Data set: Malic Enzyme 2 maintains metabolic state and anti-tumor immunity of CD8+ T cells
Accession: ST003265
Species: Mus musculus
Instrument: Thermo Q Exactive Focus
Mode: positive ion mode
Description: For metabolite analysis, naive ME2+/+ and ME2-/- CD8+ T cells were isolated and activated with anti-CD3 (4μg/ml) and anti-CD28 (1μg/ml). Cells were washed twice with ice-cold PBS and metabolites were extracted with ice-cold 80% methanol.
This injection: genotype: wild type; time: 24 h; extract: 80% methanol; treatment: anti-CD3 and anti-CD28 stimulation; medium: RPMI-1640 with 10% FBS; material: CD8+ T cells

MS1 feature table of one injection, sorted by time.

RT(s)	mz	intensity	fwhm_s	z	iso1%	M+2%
658	112.087	2.5e5	6	-	-	-
658	204.939	2.4e5	58	-	-	-
658	274.910	1.4e5	35	3	48	-
658	846.293	1.3e5	18	-	-	-
659	99.092	1.2e6	5	1	6	-
659	118.069	2.0e5	7	-	-	-
659	118.090	1.1e5	9	-	-	-
659	182.129	1.0e5	5	-	-	-
660	204.123	8.0e5	14	1	11	-
660	115.087	1.1e5	7	-	-	-
661	158.165	1.4e6	14	-	-	-
661	72.081	1.3e6	35	-	-	-
661	217.104	1.4e5	63	-	-	-
662	128.954	1.5e6	5	-	-	-
663	176.139	4.7e5	8	-	-	-
663	404.993	1.3e5	28	-	-	-
667	179.035	1.2e6	7	1	4	38
667	162.009	2.5e5	9	-	-	-
667	368.946	1.4e5	31	-	-	-
667	396.395	1.3e5	12	-	-	-
668	142.035	1.9e6	31	-	-	-
668	444.379	3.5e5	11	1	25	-
668	388.317	1.8e5	11	1	23	-
668	141.102	1.6e5	19	-	-	-
669	164.007	1.1e5	8	-	-	-
670	162.929	1.5e5	39	-	-	-
671	263.985	2.1e5	24	-	-	-
671	322.990	1.7e5	37	-	-	-
671	181.982	1.3e5	26	-	-	-
671	139.998	1.2e5	19	-	-	-
671	204.993	1.1e5	52	-	-	-
672	98.975	2.4e6	6	-	-	-
672	420.971	3.6e5	37	-	-	-
672	286.943	2.2e5	40	-	-	-
672	256.965	1.5e5	40	-	-	-
672	362.929	1.5e5	36	-	-	-
673	268.893	1.3e5	35	-	-	-
673	140.005	1.2e5	14	-	-	-
674	128.953	1.5e6	23	-	-	-
674	220.971	6.4e5	60	-	-	-
675	171.149	9.2e5	16	-	-	-
675	302.974	4.6e5	42	-	-	-
675	85.076	3.1e5	30	-	-	-
675	198.044	2.2e5	43	-	-	-
675	165.054	1.9e5	22	-	-	-
676	104.107	4.2e5	8	-	-	-
676	244.932	2.1e5	46	-	-	-
677	98.975	2.3e6	20	-	-	-
677	389.312	2.0e5	19	1	24	-
677	180.030	1.8e5	10	-	-	-
677	378.960	1.5e5	36	-	-	-
677	397.390	1.0e5	18	-	-	-
678	125.107	2.0e6	10	1	9	-
678	142.134	1.9e6	10	1	9	-
678	445.375	3.3e5	19	1	28	-
678	183.024	1.5e5	23	-	-	-
679	138.968	3.7e5	66	-	-	-
680	309.926	1.6e5	33	-	-	-
680	460.963	1.2e5	38	-	-	-
680	384.977	1.2e5	28	-	-	-
680	148.004	1.2e6	10	-	-	-
680	226.988	1.9e5	66	-	-	-
680	502.974	1.7e5	38	-	-	-
680	181.034	1.0e5	13	-	-	-
682	112.978	3.3e5	66	-	-	-
682	104.092	2.2e5	4	-	-	-
683	202.921	1.8e5	38	-	-	-
684	143.995	3.8e5	65	-	-	-
684	196.918	1.6e5	39	-	-	-
684	367.967	1.1e5	19	-	-	-
684	346.951	1.1e5	35	-	-	-
685	169.986	1.9e6	13	-	-	-
685	116.071	8.5e5	21	-	-	-
685	158.015	1.1e5	8	-	-	-
686	318.113	3.2e5	12	-	-	-
686	269.933	1.6e5	29	1	29	-
687	255.980	1.3e5	37	-	-	-
687	154.977	1.3e5	42	-	-	-
688	204.996	5.5e5	11	-	-	-
688	165.054	2.3e5	8	-	-	-
688	392.968	1.1e5	27	-	-	-
688	139.998	1.0e5	11	-	-	-
689	182.081	8.7e5	25	-	-	-
689	350.958	1.8e5	19	-	-	-
689	189.018	1.5e5	29	-	-	-
690	182.032	5.7e5	26	-	-	-
690	310.965	2.6e5	21	-	-	-
690	96.957	1.2e5	20	-	-	-
690	104.092	4.2e5	6	-	-	-
690	223.006	3.5e5	24	-	-	-
690	285.964	2.6e5	22	-	-	-
690	136.076	2.1e5	10	-	-	-
690	237.944	1.8e5	39	-	-	-
690	104.113	1.5e5	10	-	-	-
690	181.982	1.4e5	10	-	-	-
690	140.006	1.1e5	10	-	-	-
691	185.021	2.9e5	61	-	-	-
691	241.049	2.3e5	60	-	-	-
691	203.961	2.3e5	24	-	-	-
691	174.014	1.8e5	7	-	-	-
691	316.002	1.7e5	37	-	-	-
691	263.985	1.7e5	16	-	-	-
692	142.035	1.8e6	15	-	-	-
692	245.972	5.7e5	24	-	-	-
692	246.022	4.2e5	25	-	-	-
692	366.014	1.0e5	17	-	-	-
693	218.033	5.2e5	61	-	-	-
693	177.007	3.9e5	44	-	-	-
693	327.975	3.6e5	20	-	-	-
693	157.017	1.4e5	36	-	-	-
693	126.019	1.3e5	12	-	-	-
694	204.995	5.8e5	15	-	-	-
694	207.028	1.6e5	25	-	-	-
695	179.994	1.4e5	65	-	-	-
695	416.930	1.4e5	24	1	41	-
695	351.936	1.2e5	25	-	-	-
695	103.123	1.1e5	33	-	-	-
696	128.953	1.2e6	13	-	-	-
697	229.994	1.8e5	28	-	-	-
697	165.054	1.5e5	8	-	-	-
698	150.000	1.7e5	20	-	-	-
698	469.047	1.4e5	11	-	-	-
698	522.894	1.1e5	14	-	-	-
699	344.032	3.8e5	22	-	-	-
699	171.076	2.6e5	6	-	-	-
699	127.021	2.3e5	18	-	-	-
699	315.942	2.2e5	29	-	-	-
699	275.950	1.9e5	33	-	-	-
699	456.922	1.2e5	21	-	-	-
699	218.113	1.1e5	33	-	-	-
700	209.978	3.8e5	32	-	-	-
700	457.962	2.1e5	13	-	-	-
700	143.137	2.1e5	47	-	-	-
700	171.981	1.8e5	24	-	-	-
700	435.980	1.7e5	18	-	-	-
700	117.139	1.6e5	74	-	-	-
701	118.086	2.3e6	4	-	-	-
701	251.036	4.8e5	9	-	-	-
701	356.975	3.4e5	10	-	-	-
701	251.989	3.1e5	30	-	-	-
701	398.033	3.1e5	7	-	-	-
701	295.000	3.0e5	19	-	-	-
701	134.081	2.9e5	14	-	-	-
701	108.011	2.9e5	22	-	-	-
701	491.029	2.1e5	17	-	-	-
701	422.946	1.8e5	13	-	-	-
701	479.953	1.5e5	9	-	-	-
701	604.958	1.5e5	12	-	-	-
701	163.978	1.2e5	26	-	-	-
701	523.047	1.1e5	8	-	-	-
701	316.982	1.2e6	13	-	-	-
701	194.121	8.5e5	15	-	-	-
701	463.979	6.5e5	8	-	-	-
701	420.015	4.9e5	8	-	-	-
701	262.165	4.8e5	9	1	18	-
701	441.997	4.3e5	8	-	-	-
701	610.976	2.6e5	8	-	-	-
701	143.048	2.6e5	20	-	-	-
701	332.956	2.1e5	12	-	-	-
701	401.960	2.0e5	19	-	-	-
701	545.030	1.5e5	5	-	-	-
701	548.956	1.4e5	8	-	-	-
701	588.994	1.4e5	7	-	-	-
701	318.978	1.3e5	12	-	-	-
701	567.012	1.2e5	6	-	-	-
701	475.063	1.2e5	9	-	-	-
701	503.971	1.1e5	11	-	-	-
701	127.019	1.0e5	38	-	-	-
702	185.960	3.9e5	26	-	-	-
702	374.941	1.7e5	9	-	-	-
702	227.944	1.3e5	8	-	-	-
702	328.055	1.2e5	16	-	-	-
703	141.066	9.4e5	6	-	-	-
703	194.115	1.4e5	25	-	-	-
703	375.098	1.1e5	16	-	-	-
704	117.102	6.2e5	15	-	-	-
704	350.049	3.6e5	14	-	-	-
705	215.100	1.8e6	26	1	8	-
706	162.050	2.8e5	14	-	-	-
706	254.963	1.6e5	22	-	-	-
706	294.956	1.1e5	17	-	-	-
707	142.134	2.0e6	7	-	-	-
707	119.090	1.9e5	15	-	-	-
708	188.176	1.2e6	34	-	-	-
708	204.056	5.4e5	9	-	-	-
708	251.124	4.2e5	5	-	-	-
709	226.105	1.3e6	4	-	-	-
709	381.914	1.1e5	39	-	-	-
710	198.025	7.5e5	10	-	-	-
710	145.049	5.8e5	5	-	-	-
710	205.120	5.0e5	4	-	-	-
710	329.041	1.5e5	12	-	-	-
711	85.028	1.6e6	7	1	5	-
711	289.049	6.0e5	11	-	-	-
711	104.071	6.0e5	14	-	-	-
711	204.113	4.4e5	8	-	-	-
711	233.063	1.6e5	15	-	-	-
711	241.989	1.5e5	12	-	-	-
711	252.069	1.0e5	23	-	-	-
711	229.155	1.6e6	9	1	11	-
711	88.076	9.6e5	5	-	-	-
711	149.023	7.3e5	144	-	-	-
711	329.159	1.3e5	130	-	-	-
711	847.293	1.2e5	57	-	-	-
712	167.031	6.0e5	7	-	-	-
712	144.927	4.3e5	81	-	-	-
712	240.999	1.3e5	45	-	-	-
712	242.079	1.3e5	9	-	-	-
713	205.120	7.8e5	7	1	8	7
713	200.023	7.0e5	6	-	-	-
713	144.102	1.7e5	10	-	-	-
713	308.108	1.2e5	8	-	-	-
713	352.246	1.1e5	26	-	-	-
714	204.118	1.2e6	8	-	-	-
714	202.960	2.5e5	20	-	-	-
714	204.137	2.0e5	9	-	-	-
714	204.111	1.8e5	10	-	-	-
714	250.178	1.3e5	30	-	-	-
714	404.236	1.2e5	19	-	-	-
714	285.043	1.1e5	36	-	-	-
715	128.953	2.4e6	15	-	-	-
715	85.028	1.5e6	7	-	-	-
715	204.164	4.4e5	5	-	-	-
715	204.084	2.7e5	4	-	-	-
715	80.948	1.6e5	39	-	-	-
715	172.152	1.5e5	107	-	-	-
715	207.072	1.2e5	26	-	-	-
716	104.071	1.1e6	5	-	-	-
716	204.130	9.7e5	8	-	-	-
716	204.132	4.8e5	7	-	-	-
716	281.054	1.1e5	19	-	-	-
716	308.924	1.0e5	23	-	-	-
718	308.055	4.3e5	5	-	-	-
718	330.037	2.5e5	6	-	-	-
718	221.042	2.0e5	26	-	-	-
718	301.021	1.8e5	42	-	-	-
719	128.954	2.0e6	7	-	-	-
719	142.134	1.8e6	44	-	-	-
719	325.081	2.8e5	5	-	-	-
719	205.057	2.4e5	14	-	-	-
719	352.018	1.9e5	5	-	-	-
720	90.526	1.5e5	16	-	-	-
721	125.107	1.9e6	32	-	-	-
721	279.039	1.1e6	44	1	11	-
721	282.120	5.1e5	15	-	-	-
721	227.050	2.3e5	23	-	-	-
721	172.133	1.3e5	83	-	-	-
721	241.154	2.0e6	14	1	13	-
721	70.065	7.8e5	14	-	-	-
721	421.063	1.1e5	10	-	-	-
722	320.065	1.2e5	35	-	-	-
722	147.113	1.1e5	45	-	-	-
723	228.098	2.1e5	5	-	-	-
723	459.102	1.1e5	32	-	-	-
724	88.076	9.7e5	13	1	7	-
724	206.071	5.7e5	20	-	-	-
724	263.061	4.3e5	39	-	-	-
724	203.058	1.3e5	16	-	-	-
724	130.086	1.2e5	9	-	-	-
725	203.046	1.8e5	18	-	-	-
725	242.953	1.7e5	26	-	-	-
725	189.970	1.1e5	31	-	-	-
726	165.013	2.0e5	35	-	-	-
726	385.131	1.9e5	18	-	-	-
726	135.003	1.3e5	37	-	-	-
727	88.076	9.4e5	4	-	-	-
727	264.013	1.2e5	12	-	-	-
728	122.063	2.6e5	8	-	-	-
728	122.100	2.1e5	12	-	-	-
728	772.274	1.4e5	82	-	-	-
728	292.876	1.2e5	12	-	-	-
728	395.086	1.1e5	5	-	-	-
729	158.165	1.4e6	7	-	-	-
729	220.049	1.2e6	8	1	8	-
729	281.102	4.5e5	6	-	-	-
729	204.071	4.3e5	8	1	21	-
729	200.020	2.5e5	8	-	-	-
729	242.105	2.5e5	15	-	-	-
729	225.029	1.7e5	8	-	-	-
729	332.112	1.6e5	11	-	-	-
729	173.078	1.6e5	44	-	-	-
729	261.076	1.5e5	6	-	-	-
729	302.052	1.5e5	7	-	-	-
729	303.084	1.4e5	6	-	-	-
729	274.274	1.4e5	104	-	-	-
729	201.054	1.2e5	12	-	-	-
729	187.108	1.1e5	11	-	-	-
730	141.113	1.0e6	40	-	-	-
730	251.141	2.6e5	5	-	-	-
730	226.053	2.3e5	11	-	-	-
730	324.126	2.3e5	7	-	-	-
730	273.123	2.2e5	7	-	-	-
730	265.124	1.9e5	6	-	-	-
730	245.005	1.4e5	7	-	-	-
730	344.097	1.2e5	6	-	-	-
730	400.112	1.2e5	9	-	-	-
731	225.034	6.0e5	36	1	9	-
731	242.031	5.6e5	10	-	-	-
731	123.078	4.2e5	8	-	-	-
731	238.060	1.0e5	9	-	-	-
732	264.087	2.4e5	13	-	-	-
732	287.222	1.1e5	15	-	-	-
732	405.097	1.9e5	16	-	-	-
732	116.067	1.4e5	3	-	-	-
732	327.008	1.3e5	16	-	-	-
733	231.145	2.6e5	6	-	-	-
733	203.047	2.1e5	8	-	-	-
733	150.112	1.3e5	42	-	-	-
734	72.081	1.3e6	8	-	-	-
734	203.058	2.0e5	28	-	-	-
734	158.092	1.6e5	8	-	-	-
735	174.124	3.9e5	11	-	-	-
735	107.967	2.9e5	76	-	-	-
735	198.097	2.2e5	34	-	-	-
735	340.098	1.6e5	14	-	-	-
735	350.976	1.1e5	13	-	-	-
736	158.165	1.3e6	8	-	-	-
736	244.079	7.6e5	29	1	13	-
736	214.038	2.9e5	13	-	-	-
736	386.124	2.2e5	33	-	-	-
736	288.087	2.2e5	41	-	-	-
736	263.074	2.1e5	28	-	-	-
736	430.161	2.0e5	33	-	-	-
736	358.368	1.6e5	116	-	-	-
736	236.020	1.4e5	14	-	-	-
736	399.081	1.3e5	37	-	-	-
736	336.326	1.1e5	117	-	-	-
737	219.026	1.1e6	39	1	7	-
737	200.027	2.3e5	12	-	-	-
737	318.023	1.7e5	11	-	-	-
737	117.068	1.5e5	9	-	-	-
737	318.116	1.2e5	11	-	-	-
738	160.034	1.1e6	13	-	-	-
738	138.052	6.6e5	10	-	-	-
738	203.048	2.5e5	6	-	-	-
738	297.079	1.7e5	9	-	-	-
739	218.113	6.8e5	5	-	-	-
739	265.999	1.8e5	10	-	-	-
739	285.004	1.4e5	12	-	-	-
739	245.012	1.3e5	12	-	-	-
739	242.037	1.2e5	11	-	-	-
739	176.008	1.1e5	14	-	-	-
740	116.068	3.6e5	7	-	-	-
740	116.073	3.3e5	9	-	-	-
740	203.046	2.0e5	15	-	-	-
740	219.018	1.6e5	16	-	-	-
740	168.047	1.1e5	61	-	-	-
741	72.081	1.3e6	7	-	-	-
741	88.076	1.2e6	48	-	-	-
741	305.991	1.9e5	15	-	-	-
741	277.089	1.1e5	22	-	-	-
742	359.124	5.4e5	37	1	18	-
742	323.077	4.0e5	16	-	-	-
742	408.308	1.8e5	32	1	34	-
742	288.030	1.2e5	28	-	-	-
742	371.963	1.2e5	16	-	-	-
742	188.176	9.7e5	58	-	-	-
743	329.316	1.3e5	138	-	-	-
743	246.103	1.2e5	7	-	-	-
744	218.113	2.3e6	9	1	8	-
744	158.165	1.3e6	56	-	-	-
744	125.107	1.3e6	55	-	-	-
744	262.077	1.2e6	8	1	8	-
744	360.323	5.6e5	31	1	22	-
744	224.122	3.1e5	9	-	-	-
744	256.069	3.1e5	9	-	-	-
744	97.076	2.5e5	154	-	-	-
744	425.214	1.4e5	73	-	-	-
745	104.992	1.9e6	8	-	-	-
745	106.086	1.8e5	25	-	-	-
745	159.076	1.8e5	11	-	-	-
745	217.107	1.8e5	121	-	-	-
745	241.093	1.7e5	9	-	-	-
745	278.051	1.3e5	8	-	-	-
745	111.066	1.1e5	29	-	-	-
747	324.147	2.7e5	105	-	-	-
747	392.313	1.2e5	70	-	-	-
747	215.139	1.1e5	38	-	-	-
748	104.107	1.5e6	6	-	-	-
748	72.081	1.4e6	21	-	-	-
748	228.196	2.7e5	133	-	-	-
748	186.058	2.4e5	122	-	-	-
749	168.946	2.5e5	44	-	-	-
749	155.129	2.2e5	46	-	-	-
750	304.261	1.2e5	32	-	-	-
751	104.992	2.0e6	6	-	-	-
751	282.279	2.8e5	97	-	-	-
751	339.345	2.1e5	84	-	-	-
751	219.047	1.5e5	117	-	-	-
751	253.924	1.4e5	37	-	-	-
751	352.321	1.1e5	91	-	-	-
752	338.342	9.3e5	91	-	-	-
752	234.918	4.7e5	45	-	-	-
752	413.266	1.1e5	39	-	-	-
753	247.058	7.5e5	7	-	-	-
753	269.040	2.2e5	8	-	-	-
753	291.022	1.3e5	8	-	-	-
756	274.910	2.9e5	41	-	-	-
756	90.091	2.3e5	54	-	-	-
756	319.895	2.0e5	37	-	-	-
